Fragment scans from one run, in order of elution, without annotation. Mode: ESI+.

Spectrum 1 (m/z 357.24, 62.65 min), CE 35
339.22/999;
321.28/42

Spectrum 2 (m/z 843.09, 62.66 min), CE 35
824.40/452;
806.65/129;
788.75/999;
769.51/265;
761.21/216;
752.50/376;
686.49/186;
668.58/134;
641.24/101;
599.28/76

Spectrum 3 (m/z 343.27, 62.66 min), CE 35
325.35/999;
307.49/175;
213.09/43

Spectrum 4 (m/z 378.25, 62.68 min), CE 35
363.19/222;
361.53/414;
360.87/999;
359.83/892;
348.08/298;
343.14/558;
342.47/416;
340.27/107;
337.09/198;
334.14/65;
329.19/99;
328.55/310;
322.17/69;
315.03/435;
301.32/397;
297.56/603;
288.93/554;
256.53/148;
246.63/97;
243.02/364;
221.13/209;
202.89/93;
201.49/132;
197.25/243;
195.16/283;
191.09/301;
187.48/261;
179.20/136;
163.16/174;
151.10/142;
149.19/130;
146.84/167;
144.72/75;
139.17/90;
135.13/111;
132.79/384

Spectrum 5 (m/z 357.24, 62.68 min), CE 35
339.21/999;
321.29/108;
315.57/43;
311.07/42

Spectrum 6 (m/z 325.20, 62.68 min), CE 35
307.23/149;
289.15/97;
269.20/999;
268.22/152

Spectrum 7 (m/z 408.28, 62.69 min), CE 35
396.22/80;
391.32/999;
390.27/454;
381.42/71;
372.81/130;
365.31/41;
362.35/48;
359.30/133;
354.82/280;
352.37/78;
348.22/86;
313.51/60;
291.54/103;
287.23/157;
267.37/90;
229.04/55;
179.10/75;
166.77/43

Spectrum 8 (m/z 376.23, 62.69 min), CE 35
367.79/162;
362.76/77;
359.66/105;
359.04/700;
358.22/791;
348.41/91;
344.93/458;
341.05/999;
335.23/120;
330.94/392;
327.23/985;
325.13/68;
316.09/173;
313.27/246;
307.45/68;
297.30/81;
291.29/112;
281.89/160;
279.28/68;
276.27/287;
273.40/176;
271.33/68;
267.24/122;
253.21/176;
250.05/171;
237.33/87;
231.19/78;
224.98/93;
222.79/136;
220.98/153;
197.28/66;
178.19/136;
161.19/84;
155.23/80;
144.53/65;
143.12/114

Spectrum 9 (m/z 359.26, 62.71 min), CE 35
343.83/63;
343.13/314;
342.14/999;
329.03/75;
325.15/225;
324.23/221;
318.81/112;
311.11/325;
307.25/217;
293.25/102;
289.29/371;
283.01/102;
275.21/93;
271.31/181;
265.19/101;
252.17/55;
250.95/162;
248.94/115;
246.09/61;
245.08/62;
241.24/71;
237.10/124;
235.26/65;
230.95/154;
229.07/116;
222.96/96;
217.09/83;
213.08/55;
207.37/68;
205.07/101;
197.05/53;
195.06/81;
181.27/73;
177.14/61;
164.98/122;
151.22/53

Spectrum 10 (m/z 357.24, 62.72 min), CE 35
339.28/999;
321.34/79

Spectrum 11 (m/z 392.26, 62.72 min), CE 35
374.30/516;
357.40/383;
343.41/198;
334.20/298;
323.44/136;
320.30/147;
303.17/117;
300.49/278;
280.06/596;
279.28/999;
278.18/452;
270.71/85;
267.44/217;
261.20/761;
256.82/675;
247.16/486;
239.02/187;
231.15/573;
219.17/497;
209.24/355;
189.01/393;
183.16/171;
167.01/405;
149.94/522;
148.96/782

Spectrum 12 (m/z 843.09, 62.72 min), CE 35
826.23/520;
825.25/693;
800.52/212;
766.81/522;
759.09/181;
752.93/172;
611.22/204;
575.57/999;
558.47/216;
545.30/197;
427.70/95

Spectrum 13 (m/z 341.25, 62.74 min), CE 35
331.96/42;
323.22/999;
305.02/83;
296.65/72;
295.34/45;
281.36/48;
259.34/101;
247.21/61;
224.93/96;
209.06/65;
165.20/70;
121.09/72

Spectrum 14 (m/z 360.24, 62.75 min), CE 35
343.27/266;
342.30/999;
341.13/167;
337.68/81;
330.12/66;
328.79/106;
324.92/500;
324.09/83;
318.90/53;
315.14/55;
311.04/125;
307.14/122;
297.18/109;
296.37/55;
293.20/49;
289.22/171;
271.23/84;
265.05/89;
254.83/88;
251.35/135;
249.26/141;
241.22/82;
239.43/52;
231.14/85;
225.21/58;
213.16/140;
207.21/62;
205.11/59;
189.09/90;
187.14/111;
179.09/44;
165.14/65;
155.92/45;
146.90/46;
138.81/70;
113.02/81

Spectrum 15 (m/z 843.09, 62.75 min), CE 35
810.79/694;
714.06/999;
352.62/806

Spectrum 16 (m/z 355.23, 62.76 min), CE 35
337.23/999;
331.80/72;
314.00/410;
313.35/73;
295.22/54;
261.18/47

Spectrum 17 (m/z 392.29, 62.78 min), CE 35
375.07/209;
357.09/125;
339.34/73;
334.47/98;
324.79/49;
320.20/285;
317.94/152;
313.55/405;
306.22/166;
292.18/69;
291.54/73;
280.12/59;
279.03/350;
261.57/428;
260.49/259;
227.14/71;
208.28/41;
206.83/41;
204.05/113;
189.12/69;
170.95/141;
169.06/130;
167.93/44;
167.15/144;
150.05/999;
149.04/838

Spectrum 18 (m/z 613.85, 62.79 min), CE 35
596.12/889;
568.41/999;
518.24/140;
483.49/372;
355.40/533

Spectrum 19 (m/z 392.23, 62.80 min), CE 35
375.43/199;
374.37/703;
364.33/68;
361.07/227;
357.13/105;
356.51/308;
350.12/101;
348.31/64;
343.30/740;
342.17/126;
338.66/75;
333.31/118;
329.23/122;
320.08/67;
279.94/920;
279.25/445;
267.04/76;
262.06/326;
261.10/457;
255.27/125;
227.15/120;
208.98/80;
196.93/94;
187.24/90;
185.14/214;
183.19/64;
168.90/67;
167.97/492;
166.89/229;
156.77/81;
154.83/125;
151.25/132;
150.04/440;
148.98/999;
144.76/71;
140.98/67

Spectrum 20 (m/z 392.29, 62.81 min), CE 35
375.16/334;
374.46/487;
361.42/52;
357.19/250;
356.24/109;
351.34/134;
348.57/137;
343.16/322;
334.16/62;
327.07/67;
325.08/121;
320.10/49;
303.18/64;
279.97/999;
278.83/714;
262.05/82;
261.45/228;
260.55/88;
259.86/276;
258.41/81;
195.02/57;
193.22/62;
189.07/113;
183.00/142;
169.09/71;
167.86/105;
166.85/438;
161.22/48;
152.99/59;
149.94/397;
148.93/731;
141.96/52;
139.12/125;
137.22/159;
127.03/48;
122.85/112

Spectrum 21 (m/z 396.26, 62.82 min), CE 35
387.45/316;
379.06/144;
378.27/999;
344.05/86;
336.21/315;
315.42/184;
308.54/236;
294.14/208;
238.38/81;
156.98/93;
151.22/251

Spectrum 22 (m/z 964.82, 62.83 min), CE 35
928.29/320;
927.11/540;
918.99/257;
877.24/95;
833.03/804;
662.01/108;
577.44/999

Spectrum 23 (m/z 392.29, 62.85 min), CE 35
375.23/478;
374.44/950;
366.75/135;
357.17/91;
356.20/125;
353.89/50;
347.16/146;
343.17/387;
337.10/48;
332.19/84;
329.16/186;
297.53/73;
280.00/810;
279.17/567;
269.03/87;
261.74/251;
260.75/96;
259.55/150;
255.35/92;
239.23/88;
229.11/82;
211.07/56;
205.83/96;
187.93/101;
187.05/102;
173.15/67;
168.89/117;
167.95/79;
166.92/618;
165.04/49;
160.81/83;
155.19/68;
150.04/630;
148.94/999;
126.92/49;
121.22/98

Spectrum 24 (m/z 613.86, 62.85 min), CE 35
614.12/109;
595.58/999;
566.94/228;
563.74/396;
553.43/158;
539.30/287;
491.85/182;
487.73/204;
485.20/298;
468.20/167;
460.84/379;
420.15/384;
412.35/738;
410.98/144;
340.94/109;
309.08/207;
283.24/87

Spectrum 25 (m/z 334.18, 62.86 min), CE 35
317.19/999;
316.31/254;
306.24/530;
298.79/381;
288.74/152;
286.11/325;
285.22/610;
282.32/111;
271.05/87;
203.99/276;
181.22/183;
155.07/301;
140.82/300

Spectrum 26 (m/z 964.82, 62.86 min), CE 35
921.50/488;
635.82/655;
466.57/999

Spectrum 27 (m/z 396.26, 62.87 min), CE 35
392.10/52;
379.24/317;
378.31/999;
360.64/53;
352.36/93;
337.38/184;
334.49/159;
320.32/148;
297.44/140;
296.13/64;
292.31/87;
289.67/74;
265.60/168;
154.99/65;
114.90/82

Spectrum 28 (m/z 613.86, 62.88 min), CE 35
554.46/543;
526.29/333;
478.63/616;
453.32/999;
429.45/424;
385.05/897;
251.44/616

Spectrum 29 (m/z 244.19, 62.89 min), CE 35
226.11/999

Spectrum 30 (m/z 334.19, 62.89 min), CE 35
327.32/91;
316.89/501;
316.19/999;
306.47/138;
302.80/92;
299.31/247;
290.50/78;
289.14/43;
288.36/871;
287.02/111;
285.05/329;
283.75/89;
277.92/93;
267.13/95;
262.23/177;
256.55/125;
254.27/92;
243.22/78;
224.81/98;
223.20/62;
207.34/68;
205.10/157;
204.01/45;
185.34/103;
171.02/202;
168.94/317;
162.33/116;
154.99/127;
149.07/404;
144.96/75;
135.11/44;
112.69/122;
98.46/45;
96.92/124

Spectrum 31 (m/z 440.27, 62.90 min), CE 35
422.13/999;
421.34/288;
407.18/45;
405.00/207;
399.61/57;
398.89/52;
395.41/48;
387.26/53;
353.02/176;
351.40/100;
319.18/106;
314.96/79;
299.31/58;
295.69/101;
286.22/69;
275.16/42;
226.23/83;
218.96/124;
174.82/77

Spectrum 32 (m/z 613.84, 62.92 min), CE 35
596.19/119;
595.43/667;
594.70/999;
593.54/323;
578.10/877;
568.63/220;
567.64/161;
559.06/622;
556.56/203;
551.47/665;
539.39/110;
532.13/195;
517.93/132;
509.38/463;
497.09/208;
496.29/565;
464.35/172;
459.36/120;
423.18/654;
413.47/186;
381.21/764;
341.58/452;
322.02/321;
307.27/170;
283.04/146;
209.16/400;
196.70/170

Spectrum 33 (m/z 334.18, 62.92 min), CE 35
319.26/82;
316.78/999;
315.87/465;
303.28/55;
292.48/137;
288.86/48;
285.05/991;
204.13/100;
198.90/290;
196.95/225;
188.99/43;
171.01/170;
169.16/194;
154.67/96;
141.43/107;
123.17/131;
121.16/81;
113.04/422

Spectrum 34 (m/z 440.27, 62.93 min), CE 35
430.91/937;
422.44/800;
416.58/416;
415.61/233;
404.24/527;
395.43/419;
394.77/450;
387.24/510;
381.40/357;
380.33/999;
359.16/980;
350.07/359;
345.46/220;
329.14/573;
300.32/354;
294.20/293;
278.82/656;
259.46/233;
247.17/900;
230.11/481;
211.09/622;
152.94/142;
148.06/371;
144.93/263;
140.91/393

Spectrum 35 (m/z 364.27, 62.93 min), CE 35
347.22/306;
346.15/598;
333.15/367;
328.74/999;
323.10/283;
314.60/134;
313.33/227;
306.05/257;
263.10/281;
240.89/144;
236.97/267;
195.24/122;
170.95/80;
163.12/120;
155.09/189;
145.22/112;
137.22/65

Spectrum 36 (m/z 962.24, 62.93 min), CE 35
938.55/551;
932.15/220;
925.87/340;
897.33/316;
895.65/999;
880.85/244;
327.66/848

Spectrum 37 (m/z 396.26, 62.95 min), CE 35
380.14/287;
379.39/920;
378.13/999;
365.94/120;
360.78/476;
342.75/223;
336.28/413;
334.34/687;
319.48/322;
316.11/675;
306.33/441;
283.72/645;
272.81/298;
269.20/222;
213.70/389;
187.24/159;
170.93/260;
159.23/378;
137.32/369;
107.63/100

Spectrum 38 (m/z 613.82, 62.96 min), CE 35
613.83/267;
605.07/322;
598.49/136;
596.37/999;
595.25/206;
554.32/198;
549.14/358;
544.19/262;
540.32/218;
534.80/300;
497.09/108;
469.80/174;
409.57/167;
399.42/318;
354.27/142;
351.46/197;
339.04/140;
325.50/214;
323.32/600;
317.29/244;
290.29/262;
263.91/67;
252.48/181;
237.13/75

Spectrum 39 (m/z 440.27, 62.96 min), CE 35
423.35/345;
422.35/635;
421.75/689;
412.38/403;
411.28/156;
408.25/240;
405.18/414;
404.23/320;
399.26/461;
386.13/202;
381.21/487;
378.42/512;
377.29/924;
368.09/215;
353.62/401;
352.46/999;
322.92/695;
285.13/87;
267.06/285;
225.25/133;
205.07/110;
168.81/260

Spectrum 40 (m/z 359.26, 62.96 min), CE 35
341.79/52;
341.19/999;
338.54/75;
323.42/235;
312.84/189;
310.25/52;
279.07/77;
255.29/90;
251.27/99;
247.27/48;
228.92/71;
130.74/48

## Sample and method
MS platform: LTQ-FT (Thermo Fisher Scientific)
Run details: blank injection
Study: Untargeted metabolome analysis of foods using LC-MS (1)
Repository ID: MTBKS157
